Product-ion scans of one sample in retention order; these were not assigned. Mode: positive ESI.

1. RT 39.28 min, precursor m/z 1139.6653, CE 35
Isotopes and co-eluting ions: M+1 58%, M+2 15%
Mz = [1010.574, 1053.552, 1081.598, 1082.623, 1111.672, 1121.583];
rel_int = [37, 32, 1000, 33, 32, 406];

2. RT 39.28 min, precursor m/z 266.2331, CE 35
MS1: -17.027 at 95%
Mz = [166.004, 167.161, 174.102, 175.038, 195.137, 201.975, 223.063, 237.995, 249.096];
rel_int = [133, 50, 87, 28, 29, 574, 35, 1000, 492];

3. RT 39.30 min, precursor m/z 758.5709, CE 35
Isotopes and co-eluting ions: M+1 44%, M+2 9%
Mz = [422.474, 450.167, 464.468, 479.272, 496.400, 502.435, 513.280, 520.526, 574.377, 713.889];
rel_int = [175, 200, 102, 324, 1000, 802, 251, 247, 125, 240];

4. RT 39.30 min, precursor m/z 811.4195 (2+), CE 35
Mz = [666.388, 680.224, 681.017, 722.835, 723.535, 736.926, 788.507, 794.171, 1164.571, 1165.605];
rel_int = [94, 398, 122, 91, 52, 1000, 216, 57, 74, 132];

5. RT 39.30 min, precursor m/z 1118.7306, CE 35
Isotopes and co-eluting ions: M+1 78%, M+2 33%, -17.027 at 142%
Mz = [484.897, 541.338, 633.745, 795.499, 813.835, 845.388, 851.721, 915.746, 1062.059, 1100.683];
rel_int = [509, 384, 344, 357, 149, 182, 286, 140, 349, 1000];

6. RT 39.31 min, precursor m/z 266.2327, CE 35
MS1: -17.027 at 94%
Mz = [138.028, 165.949, 167.121, 174.015, 202.049, 202.973, 238.020, 248.100, 249.065];
rel_int = [44, 94, 47, 73, 587, 22, 1000, 23, 337];

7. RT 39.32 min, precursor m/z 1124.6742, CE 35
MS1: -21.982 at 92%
Mz = [994.548, 995.568, 1037.639, 1038.669, 1065.651, 1066.583, 1095.590, 1096.695, 1105.616, 1106.574];
rel_int = [69, 63, 38, 38, 969, 1000, 33, 38, 197, 230];

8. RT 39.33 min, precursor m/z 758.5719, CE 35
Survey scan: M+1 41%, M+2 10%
Mz = [478.407, 496.434, 502.441, 575.379, 611.976, 676.643, 711.935, 722.081, 730.491, 740.336];
rel_int = [101, 745, 1000, 148, 81, 259, 141, 80, 105, 63];

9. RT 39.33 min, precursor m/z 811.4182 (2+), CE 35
Mz = [666.215, 680.260, 681.017, 722.815, 736.910, 788.280, 793.701, 1066.529, 1164.644, 1165.592];
rel_int = [92, 360, 131, 65, 1000, 127, 78, 66, 73, 157];

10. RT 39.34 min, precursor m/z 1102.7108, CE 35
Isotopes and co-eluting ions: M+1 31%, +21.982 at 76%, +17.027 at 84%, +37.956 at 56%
Mz = [485.333, 486.226, 608.447, 647.372, 648.388, 665.258, 666.325, 892.452, 1044.429, 1084.669];
rel_int = [154, 251, 117, 204, 359, 953, 1000, 120, 329, 482];

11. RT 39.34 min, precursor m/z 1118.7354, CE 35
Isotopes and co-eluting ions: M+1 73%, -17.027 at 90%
Mz = [626.732, 648.437, 654.582, 777.955, 837.473, 908.508, 926.009, 987.724, 1012.578, 1100.105];
rel_int = [287, 235, 244, 1000, 745, 315, 412, 205, 518, 282];

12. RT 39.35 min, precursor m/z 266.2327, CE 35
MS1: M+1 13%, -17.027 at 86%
Mz = [166.052, 167.018, 174.030, 195.053, 202.068, 203.057, 223.099, 238.063, 249.100, 251.079];
rel_int = [83, 70, 56, 23, 523, 38, 34, 1000, 472, 37];

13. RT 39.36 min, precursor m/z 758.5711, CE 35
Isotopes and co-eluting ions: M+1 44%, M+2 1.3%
Mz = [325.262, 478.363, 479.378, 496.427, 498.292, 502.454, 503.201, 504.906];
rel_int = [205, 166, 78, 1000, 106, 668, 33, 198];

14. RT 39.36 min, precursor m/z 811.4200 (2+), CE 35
Mz = [666.257, 680.373, 723.004, 736.440, 737.072, 788.445, 793.616, 1066.516, 1165.513, 1222.507];
rel_int = [173, 648, 162, 203, 1000, 248, 117, 79, 205, 99];

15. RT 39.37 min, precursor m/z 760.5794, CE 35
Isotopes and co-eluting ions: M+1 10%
Mz = [424.705, 497.097, 504.227, 522.428, 548.132, 575.555, 607.487, 619.467, 634.711, 742.645];
rel_int = [114, 222, 122, 50, 95, 1000, 104, 114, 71, 148];

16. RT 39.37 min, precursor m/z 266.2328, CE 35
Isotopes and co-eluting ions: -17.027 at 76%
Mz = [166.051, 167.060, 174.049, 202.076, 202.970, 223.081, 238.054, 248.299, 249.121, 257.211];
rel_int = [86, 56, 81, 579, 34, 40, 1000, 55, 192, 23];

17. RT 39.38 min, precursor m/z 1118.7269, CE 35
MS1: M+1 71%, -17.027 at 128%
Mz = [389.017, 526.396, 681.434, 800.404, 814.595, 896.381, 919.862, 927.066, 1050.038, 1057.084];
rel_int = [572, 624, 738, 748, 749, 878, 566, 819, 1000, 738];

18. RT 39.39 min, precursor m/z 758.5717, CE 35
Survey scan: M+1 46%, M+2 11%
Mz = [478.432, 496.407, 501.703, 502.506, 520.271, 553.699, 574.955, 583.947, 714.388, 736.285];
rel_int = [185, 1000, 157, 280, 182, 245, 130, 136, 135, 226];

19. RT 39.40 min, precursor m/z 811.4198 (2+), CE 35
Mz = [666.274, 680.268, 681.069, 722.822, 737.000, 788.736, 793.541, 1164.509, 1165.523, 1222.525];
rel_int = [102, 382, 85, 82, 1000, 142, 74, 58, 156, 62];

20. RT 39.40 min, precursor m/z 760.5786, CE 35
Mz = [478.354, 497.425, 498.543, 504.270, 575.538, 580.503, 598.613, 712.207, 742.243, 743.301];
rel_int = [177, 103, 101, 133, 1000, 61, 59, 71, 167, 289];

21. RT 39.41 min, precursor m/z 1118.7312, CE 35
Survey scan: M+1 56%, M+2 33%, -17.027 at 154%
Mz = [648.044, 665.887, 686.642, 764.490, 861.581, 1060.654];
rel_int = [723, 1000, 950, 842, 947, 870];

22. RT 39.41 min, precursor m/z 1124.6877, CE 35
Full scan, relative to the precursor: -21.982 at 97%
Mz = [994.593, 995.685, 1037.595, 1038.694, 1065.594, 1066.620, 1067.492, 1096.730, 1105.651, 1106.618];
rel_int = [55, 74, 29, 40, 750, 1000, 29, 44, 176, 268];

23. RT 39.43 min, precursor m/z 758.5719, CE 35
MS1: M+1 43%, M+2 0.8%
Mz = [415.085, 478.318, 496.565, 502.470, 520.548, 575.167, 596.443, 617.630, 670.320, 735.384];
rel_int = [175, 1000, 243, 523, 227, 140, 277, 355, 241, 306];

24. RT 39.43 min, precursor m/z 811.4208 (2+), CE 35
Mz = [666.173, 680.245, 681.030, 722.702, 736.342, 736.994, 788.447, 793.980, 1066.447, 1165.528];
rel_int = [115, 438, 184, 100, 107, 1000, 218, 86, 82, 183];

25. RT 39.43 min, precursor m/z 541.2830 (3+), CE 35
Mz = [491.400, 497.866, 509.705, 525.695, 680.076, 736.557, 737.459];
rel_int = [122, 52, 98, 58, 58, 1000, 23];

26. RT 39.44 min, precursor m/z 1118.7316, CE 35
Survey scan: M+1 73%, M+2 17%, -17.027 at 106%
Mz = [368.268, 562.622, 711.256, 989.580, 1091.827, 1100.587];
rel_int = [732, 188, 746, 1000, 336, 776];

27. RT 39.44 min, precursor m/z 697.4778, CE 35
Mz = [581.348, 599.543, 679.362];
rel_int = [22, 1000, 73];

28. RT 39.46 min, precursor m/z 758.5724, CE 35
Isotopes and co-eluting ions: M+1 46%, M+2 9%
Mz = [383.050, 419.399, 478.300, 496.120, 502.366, 553.723, 575.400, 608.234, 615.392, 617.535];
rel_int = [208, 360, 151, 1000, 849, 523, 392, 383, 136, 89];

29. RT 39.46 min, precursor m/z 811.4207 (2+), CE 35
Mz = [666.382, 680.391, 722.996, 728.087, 736.799, 737.458, 788.486, 793.692, 1164.495, 1165.509];
rel_int = [200, 587, 139, 91, 1000, 339, 249, 126, 78, 184];

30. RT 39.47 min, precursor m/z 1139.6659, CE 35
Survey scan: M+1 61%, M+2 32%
Mz = [1010.568, 1053.626, 1081.558, 1082.566, 1111.624, 1121.574];
rel_int = [40, 34, 1000, 33, 30, 385];

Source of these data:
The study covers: Solanum lycopersicum, Solanum peruvianum, Solanum pennellii, Solanum galapagense
Instrument: LTQ-FT (Thermo Fisher Scientific)
Sample: cultivar: LA1589; tissue: fruit; organism: Solanum pimpinellifolium
Data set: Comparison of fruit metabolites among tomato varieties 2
